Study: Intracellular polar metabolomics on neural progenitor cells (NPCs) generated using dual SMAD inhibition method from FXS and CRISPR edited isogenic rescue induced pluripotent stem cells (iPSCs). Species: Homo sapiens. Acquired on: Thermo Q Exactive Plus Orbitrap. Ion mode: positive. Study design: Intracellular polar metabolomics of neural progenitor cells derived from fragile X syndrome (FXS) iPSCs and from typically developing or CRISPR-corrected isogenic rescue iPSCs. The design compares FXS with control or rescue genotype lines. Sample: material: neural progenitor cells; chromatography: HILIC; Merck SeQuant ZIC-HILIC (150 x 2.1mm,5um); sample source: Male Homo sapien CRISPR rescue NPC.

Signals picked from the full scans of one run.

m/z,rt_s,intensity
188.139,487,1.5e5
108.045,487,1.5e5
445.164,487,1.3e5
112.095,487,1.0e5
211.107,489,5.5e5
255.097,489,5.3e5
218.128,489,2.3e5
119.118,489,1.8e5
316.116,489,1.7e5
153.121,489,1.6e5
257.113,489,1.4e5
105.045,489,1.3e5
161.128,489,1.2e5
170.081,489,1.2e5
252.191,489,1.1e5
154.050,489,1.0e5
244.165,489,8.4e4
180.065,489,7.6e4
84.048,490,3.5e5
130.058,490,3.4e5
130.002,490,3.3e5
147.086,490,3.2e5
264.191,490,3.1e5
107.061,490,3.0e5
73.790,490,2.6e5
156.065,490,2.0e5
112.023,490,1.7e5
203.223,490,1.6e5
133.076,490,1.4e5
160.181,490,1.3e5
158.165,490,1.2e5
84.020,490,8.0e4
210.072,492,5.3e5
153.066,492,4.9e5
173.092,492,3.6e5
85.042,492,3.1e5
206.024,492,3.0e5
331.092,492,2.8e5
226.049,492,2.5e5
236.072,492,2.3e5
210.123,492,2.3e5
252.048,492,2.3e5
95.013,492,1.8e5
461.183,492,1.5e5
270.109,492,1.5e5
477.161,492,1.3e5
170.058,492,1.3e5
85.029,493,5.8e5
126.022,493,4.6e5
542.068,493,4.5e5
225.053,493,4.1e5
112.039,493,3.2e5
92.017,493,3.0e5
235.080,493,2.8e5
140.068,493,2.1e5
85.052,493,1.7e5
277.061,493,1.7e5
146.129,493,1.5e5
198.123,493,1.4e5
213.087,493,1.0e5
249.144,493,9.8e4
213.171,493,8.1e4
686.097,495,4.3e5
79.042,495,4.0e5
73.790,495,3.4e5
112.112,495,2.3e5
140.070,495,2.2e5
358.163,495,2.2e5
524.058,495,2.0e5
152.070,495,1.8e5
222.112,495,1.8e5
196.144,495,1.7e5
206.129,495,1.3e5
103.087,496,5.0e5
191.186,496,3.6e5
225.087,496,3.4e5
129.139,496,3.2e5
98.060,496,3.0e5
278.065,496,2.9e5
142.134,496,2.8e5
130.033,496,2.7e5
147.056,496,2.5e5
180.113,496,2.4e5
251.054,496,2.2e5
147.065,496,2.2e5
94.065,496,1.7e5
184.181,496,1.6e5
123.092,496,1.6e5
82.066,496,1.5e5
185.128,496,1.2e5
84.041,496,1.1e5
97.029,496,9.8e4
118.065,496,9.2e4
265.165,497,2.0e5
428.036,497,2.0e5
243.097,497,1.7e5
207.076,497,1.6e5
83.050,497,1.4e5
171.072,497,1.2e5
88.095,497,1.2e5
189.123,497,1.1e5
164.070,497,1.1e5
222.076,497,7.2e4
239.102,499,3.6e5
208.108,499,2.2e5
240.180,499,1.3e5
87.064,499,1.0e5
73.085,499,1.0e5
175.086,499,9.9e4
124.052,499,8.3e4
381.079,500,6.1e5
182.129,500,5.1e5
181.097,500,4.4e5
124.041,500,2.7e5
268.186,500,2.2e5
238.118,500,1.9e5
245.113,500,1.3e5
212.212,500,1.1e5
106.099,500,1.1e5
143.118,500,1.0e5
281.189,500,8.2e4
87.056,502,4.5e5
116.034,502,2.4e5
360.149,502,2.0e5
155.042,502,1.8e5
163.086,502,1.6e5
119.060,502,1.1e5
89.071,502,8.2e4
72.045,502,7.9e4
282.202,502,6.9e4
202.155,502,5.7e4
127.039,503,1.3e5
206.081,503,7.4e4
178.134,504,2.6e5
344.065,504,2.1e5
358.218,504,2.0e5
197.092,504,1.8e5
91.054,504,1.5e5
246.181,504,1.4e5
159.149,504,1.4e5
222.181,504,1.3e5
195.076,504,1.3e5
136.087,504,1.2e5
179.081,504,1.1e5
253.085,504,9.6e4
151.096,504,9.2e4
476.129,504,8.9e4
105.099,504,8.1e4
196.097,504,6.9e4
388.180,504,6.5e4
112.051,506,4.0e5
183.113,506,3.1e5
199.107,506,2.1e5
82.014,506,1.9e5
190.071,506,1.7e5
197.128,506,1.3e5
237.087,506,1.0e5
158.165,506,9.1e4
415.143,506,7.8e4
204.179,506,7.8e4
103.123,506,7.7e4
132.149,507,2.4e5
179.063,507,1.4e5
101.108,507,1.1e5
204.134,507,8.7e4
213.159,507,7.1e4
386.068,509,3.4e5
146.980,509,2.3e5
637.143,509,1.8e5
330.062,509,1.7e5
541.161,509,1.5e5
209.149,509,1.1e5
185.165,509,8.4e4
131.162,509,8.1e4
163.112,509,6.8e4
119.084,509,6.6e4
106.050,510,5.4e5
416.373,510,1.2e5
653.121,510,1.1e5
408.050,510,9.9e4
167.154,510,9.5e4
268.118,510,8.5e4
115.106,510,6.4e4
245.059,512,4.3e5
76.022,512,2.0e5
142.032,512,1.8e5
167.118,512,1.7e5
118.091,512,1.2e5
284.196,512,1.1e5
428.275,512,1.0e5
165.113,512,9.9e4
277.199,512,9.1e4
120.091,512,8.8e4
193.133,512,8.1e4
142.086,512,8.0e4
181.044,512,7.1e4
233.059,513,5.0e5
615.174,513,3.7e5
162.022,513,3.4e5
100.022,513,2.0e5
